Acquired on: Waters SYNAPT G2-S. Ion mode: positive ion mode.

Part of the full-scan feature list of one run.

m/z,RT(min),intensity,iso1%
308.8667,19.42,6.5e2,-
236.9371,19.42,5.1e2,-
246.8895,19.42,4.6e2,-
347.8508,19.42,4.5e2,-
348.8857,19.42,3.4e2,-
361.8135,19.42,3.2e2,-
396.7961,19.42,3.2e2,-
306.8976,19.42,2.3e2,-
370.0548,19.42,2.2e2,-
219.8995,19.42,2.0e2,-
280.8330,19.42,1.9e2,-
417.8151,19.42,1.9e2,-
445.7726,19.42,1.8e2,-
401.7710,19.42,1.7e2,-
385.8507,19.50,3.8e2,-
331.8474,19.50,3.7e2,-
234.9019,19.50,3.3e2,-
464.7457,19.50,2.4e2,-
269.9090,19.56,5.3e2,-
325.8340,19.56,3.5e2,-
461.7709,19.56,3.2e2,-
286.8818,19.56,2.6e2,-
377.8553,19.56,2.3e2,-
389.8244,19.56,1.7e2,-
157.8972,19.61,3.8e2,-
138.9640,19.61,3.5e2,-
320.8643,19.61,2.4e2,-
278.8344,19.61,2.3e2,-
219.8613,19.61,2.2e2,-
387.8072,19.61,2.0e2,-
372.8062,19.61,2.0e2,-
316.8737,19.61,1.9e2,-
270.9035,19.61,1.4e2,-
309.8654,19.69,5.7e2,34
286.9223,19.69,3.8e2,-
341.8308,19.69,3.5e2,-
439.7980,19.69,2.8e2,-
302.8511,19.69,2.0e2,-
434.7731,19.69,1.8e2,-
330.8746,19.69,1.6e2,-
292.8986,19.75,9.9e2,-
247.8960,19.75,3.0e2,-
394.7873,19.75,3.0e2,-
218.8655,19.75,2.9e2,-
188.9374,19.75,2.4e2,-
380.8267,19.75,2.3e2,-
414.7986,19.75,2.1e2,-
312.8455,19.75,1.9e2,-
289.8594,19.83,4.4e2,-
365.0998,19.83,4.0e2,-
461.7753,19.83,3.7e2,-
408.8225,19.83,3.5e2,-
463.7757,19.83,3.0e2,-
418.7755,19.83,3.0e2,-
409.8224,19.83,2.7e2,-
325.8613,19.83,2.6e2,-
385.8085,19.83,2.6e2,-
314.8819,19.83,2.5e2,-
457.7673,19.83,2.4e2,-
269.9073,19.88,7.3e2,-
240.8872,19.88,5.0e2,-
357.8498,19.88,4.0e2,-
354.8693,19.88,2.7e2,-
351.8350,19.88,2.3e2,-
280.8623,19.88,2.2e2,-
363.8208,19.88,1.7e2,-
370.0499,19.88,1.7e2,-
356.8030,19.88,1.6e2,-
462.2676,19.96,4.0e2,-
386.8036,19.96,2.4e2,-
503.7564,19.96,1.8e2,-
389.7821,19.96,1.8e2,-
367.8296,20.02,4.4e2,-
370.8374,20.02,3.2e2,-
281.8620,20.02,3.2e2,-
411.7604,20.02,2.9e2,-
379.7892,20.02,2.7e2,-
407.7822,20.02,2.7e2,-
323.8287,20.02,2.1e2,-
353.8370,20.02,1.6e2,-
340.8049,20.02,1.5e2,-
313.8786,20.08,4.4e2,-
264.8651,20.08,3.0e2,-
387.8321,20.08,2.8e2,-
239.8732,20.08,2.3e2,-
329.8770,20.08,2.3e2,-
457.8006,20.08,2.1e2,-
417.7791,20.08,1.9e2,-
403.8173,20.08,1.8e2,-
435.7835,20.08,1.4e2,-
329.8429,20.15,8.2e2,-
262.8644,20.15,6.8e2,-
296.9059,20.15,6.4e2,-
266.9147,20.15,4.1e2,-
375.8480,20.15,3.0e2,-
280.8728,20.15,2.6e2,-
332.8484,20.15,2.5e2,-
332.9473,20.15,2.5e2,-
273.8870,20.15,1.8e2,-
242.8845,20.15,1.7e2,-
445.8064,20.15,1.7e2,-
219.8972,20.21,3.5e2,-
281.0998,20.21,3.3e2,-
331.8431,20.21,3.3e2,-
213.8871,20.21,3.1e2,-
411.7950,20.21,3.0e2,-
297.8739,20.21,2.9e2,-
323.8325,20.21,2.9e2,-
395.7912,20.21,2.7e2,-
262.9226,20.21,2.7e2,-
269.9108,20.29,6.5e2,-
309.8627,20.29,5.4e2,-
324.8323,20.29,4.9e2,-
469.7895,20.29,4.3e2,-
368.8389,20.29,3.7e2,-
467.7931,20.29,3.7e2,-
320.8594,20.29,3.3e2,-
385.8030,20.29,2.3e2,-
371.8035,20.29,2.1e2,-
362.9252,20.35,6.5e2,-
112.9559,20.35,4.8e2,-
216.9406,20.35,4.6e2,-
335.8591,20.35,4.4e2,-
419.7768,20.35,3.4e2,-
314.8477,20.35,3.1e2,-
280.9063,20.35,3.0e2,-
284.8780,20.35,2.9e2,-
202.8944,20.35,2.8e2,-
399.7923,20.35,2.8e2,-
479.7473,20.35,2.5e2,-
299.8325,20.35,2.2e2,-
409.8215,20.35,2.1e2,-
196.9103,20.35,1.9e2,-
283.8869,20.35,1.8e2,-
345.8531,20.43,5.1e2,-
290.8565,20.43,5.1e2,-
337.8648,20.43,3.9e2,-
470.7989,20.43,3.7e2,-
305.8658,20.43,3.3e2,-
375.8164,20.43,3.1e2,-
451.7508,20.43,2.2e2,-
560.2632,20.43,2.1e2,-
486.7627,20.43,1.8e2,-
275.8876,20.48,5.9e2,-
162.9381,20.48,3.8e2,-
257.1446,20.48,3.1e2,-
312.8393,20.48,3.1e2,-
258.8832,20.48,2.9e2,-
219.0591,20.48,2.8e2,-
219.8598,20.48,2.8e2,-
341.8378,20.48,2.7e2,-
302.8526,20.48,2.4e2,-
429.7705,20.48,1.7e2,-
234.8640,20.54,5.4e2,-
373.8160,20.54,2.7e2,-
273.8915,20.54,2.6e2,-
186.9002,20.54,2.5e2,-
375.8561,20.54,2.4e2,-
397.8289,20.54,2.3e2,-
256.9284,20.54,2.2e2,-
484.7576,20.54,2.0e2,-
454.7925,20.54,1.4e2,-
339.8390,20.62,3.7e2,-
348.8893,20.62,3.6e2,-
391.8082,20.62,3.2e2,-
336.8568,20.62,2.8e2,-
424.8977,20.62,2.7e2,-
263.8693,20.62,2.5e2,-
252.8966,20.62,2.0e2,-
350.8925,20.68,6.6e2,-
229.1413,20.68,4.6e2,-
363.8626,20.68,4.4e2,-
269.9150,20.68,4.3e2,-
264.9004,20.68,3.9e2,-
209.9389,20.68,3.7e2,-
264.8617,20.68,3.6e2,-
397.7944,20.68,2.9e2,-
179.9914,20.68,2.3e2,-
382.8357,20.68,2.1e2,-
408.7951,20.68,2.0e2,-
386.8430,20.75,4.9e2,42
324.8329,20.75,3.6e2,-
412.8007,20.75,3.5e2,-
461.7678,20.75,2.8e2,-
363.8122,20.75,2.4e2,-
474.7704,20.75,2.3e2,-
263.8597,20.75,1.8e2,-
423.7752,20.75,1.8e2,-
380.8206,20.75,1.6e2,-
172.8615,20.81,4.9e2,-
345.8578,20.81,4.6e2,-
194.9368,20.81,3.2e2,-
259.8827,20.81,3.2e2,-
368.8312,20.81,3.1e2,-
309.8534,20.81,2.3e2,-
428.8713,20.81,2.1e2,-
169.9329,20.81,1.7e2,-
566.8881,20.81,1.7e2,-
132.9036,20.81,1.5e2,-
399.7964,20.89,7.1e2,-
392.8200,20.89,5.5e2,-
339.8286,20.89,4.6e2,-
386.8061,20.89,4.0e2,-
408.8256,20.89,2.8e2,-
477.7809,20.89,2.6e2,-
501.7651,20.89,2.4e2,-
394.7913,20.89,2.3e2,-
483.7194,20.89,1.7e2,-
157.8980,20.95,4.5e2,-
439.7876,20.95,3.4e2,-
425.7951,20.95,3.2e2,-
246.8605,20.95,3.1e2,-
414.7968,20.95,2.3e2,-
426.7982,20.95,1.7e2,-
369.8333,21.00,8.2e2,-
241.8856,21.00,5.0e2,-
297.8370,21.00,4.6e2,-
247.8912,21.00,4.3e2,-
171.1496,21.00,3.5e2,-
397.8296,21.00,3.3e2,-
130.9671,21.00,3.1e2,-
242.9251,21.00,2.9e2,-
186.9237,21.00,2.5e2,-
260.8873,21.00,2.4e2,-
355.8028,21.00,2.1e2,-
317.8196,21.00,2.1e2,-
382.8296,21.00,1.7e2,-
266.8575,21.00,1.6e2,-
214.9174,21.08,1.4e3,-
282.9045,21.08,4.7e2,-
206.9009,21.08,4.3e2,-
429.2353,21.08,4.1e2,-
289.8545,21.08,3.5e2,-
336.8645,21.08,3.3e2,-
170.9286,21.08,2.8e2,-
403.8094,21.08,2.8e2,-
424.8926,21.08,2.7e2,-
356.8038,21.08,2.3e2,-
229.8953,21.08,2.1e2,-
213.9212,21.08,1.8e2,-
308.8702,21.14,6.3e2,-
239.8757,21.14,5.4e2,-
302.0796,21.14,4.2e2,-
340.8413,21.14,4.1e2,-
234.9012,21.14,3.9e2,-
251.8699,21.14,3.6e2,-
276.9079,21.14,3.3e2,-
315.8520,21.14,3.3e2,-
377.8513,21.14,2.9e2,-
364.8631,21.14,2.7e2,-
269.9042,21.14,2.3e2,-
402.8138,21.22,4.7e2,-
318.8618,21.22,4.2e2,-
310.8722,21.22,4.0e2,-
367.8383,21.22,3.9e2,-
299.8342,21.22,2.4e2,-
222.9588,21.28,3.5e2,-
412.7951,21.28,3.1e2,-
308.8579,21.28,2.9e2,-
173.8700,21.28,2.9e2,-
375.8119,21.28,2.7e2,-
438.8197,21.28,1.6e2,-
357.8406,21.36,7.2e2,32
362.9231,21.36,5.3e2,-
469.7913,21.36,5.1e2,-
391.8211,21.36,3.9e2,-
387.8317,21.36,2.8e2,-
475.8068,21.36,2.5e2,-
464.7794,21.36,2.5e2,-
280.9035,21.36,2.1e2,-
467.7932,21.36,2.0e2,-
357.8058,21.36,1.9e2,-
362.9302,21.41,4.4e2,-
407.7861,21.41,3.2e2,-
480.2779,21.41,2.6e2,-
386.8011,21.41,2.4e2,-
408.7870,21.41,2.2e2,-
305.8648,21.41,2.0e2,-
425.8323,21.41,1.8e2,-
303.8865,21.41,1.6e2,-
409.8131,21.41,1.6e2,-
167.9175,21.47,1.6e3,-
149.9071,21.47,9.9e2,-
313.8834,21.47,7.6e2,-
275.8903,21.47,4.9e2,-
156.9626,21.47,4.4e2,-
234.8679,21.47,4.2e2,-
331.8471,21.47,3.9e2,-
174.9376,21.47,3.4e2,-
273.8902,21.47,3.4e2,-
309.8626,21.47,3.2e2,-
198.9318,21.47,3.1e2,-
123.0552,21.47,1.9e2,-
411.7950,21.55,3.2e2,-
370.8363,21.55,2.6e2,-
186.8983,21.55,1.8e2,-
190.9468,21.55,1.8e2,-
234.8646,21.60,6.2e2,-
267.8766,21.60,5.8e2,-
269.8742,21.60,5.6e2,-
407.8268,21.60,3.9e2,-
264.8998,21.60,3.6e2,-
319.8558,21.60,3.4e2,-
470.7994,21.60,2.6e2,-
405.8531,21.60,2.2e2,-
424.7927,21.60,2.2e2,-
475.8093,21.60,2.2e2,-
253.8813,21.60,2.1e2,-
217.8607,21.68,4.7e2,-
552.7437,21.68,4.4e2,-
346.8475,21.68,3.7e2,-
337.8643,21.68,3.2e2,-
286.8806,21.68,3.0e2,-
412.7679,21.68,2.2e2,-
185.8831,21.68,2.2e2,-
317.8182,21.68,2.2e2,-
381.8212,21.68,2.1e2,-
226.9109,21.68,1.9e2,-
263.8615,21.68,1.8e2,-
234.8610,21.74,5.1e2,-
140.9662,21.74,4.1e2,-
168.9250,21.74,2.7e2,-
247.8845,21.74,2.7e2,-
396.7973,21.74,2.3e2,-
386.8098,21.74,2.1e2,-
453.7824,21.74,2.1e2,-
314.8814,21.82,4.0e2,-
286.9178,21.82,3.9e2,-
371.8033,21.82,3.3e2,-
235.1696,21.82,3.1e2,-
248.8817,21.82,2.9e2,-
312.8430,21.82,2.7e2,-
354.8716,21.82,2.7e2,-
270.9789,21.82,2.4e2,-
368.8321,21.82,2.2e2,-
259.8837,21.82,1.9e2,-
257.8861,21.88,6.1e2,-
302.8899,21.88,3.2e2,-
397.8317,21.88,3.0e2,-
347.8472,21.88,3.0e2,-
264.8589,21.88,3.0e2,-
195.1221,21.88,2.7e2,-
385.8050,21.88,2.4e2,-
198.9406,21.88,2.1e2,-
165.9221,21.88,2.1e2,-
388.8416,21.88,1.9e2,-
149.9073,21.93,9.4e2,-
193.9304,21.93,4.5e2,-
194.9364,21.93,3.2e2,-
252.8742,21.93,3.0e2,-
318.8487,21.93,2.6e2,-
441.7854,21.93,2.2e2,-
132.9047,21.93,2.2e2,-
474.7768,21.93,2.1e2,-
382.8663,21.93,1.8e2,-
275.8935,22.01,4.7e2,-
314.8735,22.01,4.0e2,-
289.8560,22.01,3.6e2,-
189.9448,22.01,3.2e2,-
219.8610,22.01,2.8e2,-
348.8859,22.01,2.7e2,-
252.9040,22.01,2.5e2,-
276.9082,22.01,2.2e2,-
457.8000,22.01,1.9e2,-
196.9090,22.01,1.5e2,-
389.8168,22.07,3.9e2,-
247.8958,22.07,3.5e2,-
336.8593,22.07,3.4e2,-
401.7985,22.07,2.8e2,-
286.8843,22.07,2.7e2,-
264.8960,22.07,2.7e2,-
437.8144,22.07,2.5e2,-
469.7991,22.07,2.4e2,-
429.2450,22.07,2.4e2,-
412.7606,22.07,2.0e2,-
475.7773,22.07,1.9e2,-
460.8103,22.07,1.5e2,-
501.7631,22.07,1.3e2,-
270.9091,22.15,7.4e2,-
310.8691,22.15,3.6e2,-
408.7904,22.15,3.4e2,-
325.8386,22.15,2.9e2,-
480.2761,22.15,2.5e2,-
281.8627,22.15,2.5e2,-
391.8218,22.15,2.3e2,-
213.9219,22.15,2.2e2,-
413.7980,22.15,1.9e2,-
266.8619,22.15,1.5e2,-
283.8590,22.15,1.5e2,-
308.8657,22.20,5.3e2,-
439.7890,22.20,4.2e2,-
363.8676,22.20,3.9e2,-
168.9209,22.20,3.2e2,-
351.8299,22.20,2.5e2,-
202.9313,22.20,2.3e2,-
218.8956,22.20,2.2e2,-
283.8842,22.20,2.1e2,-
126.9718,22.20,1.8e2,-
392.8080,22.20,1.8e2,-
441.7940,22.20,1.7e2,-
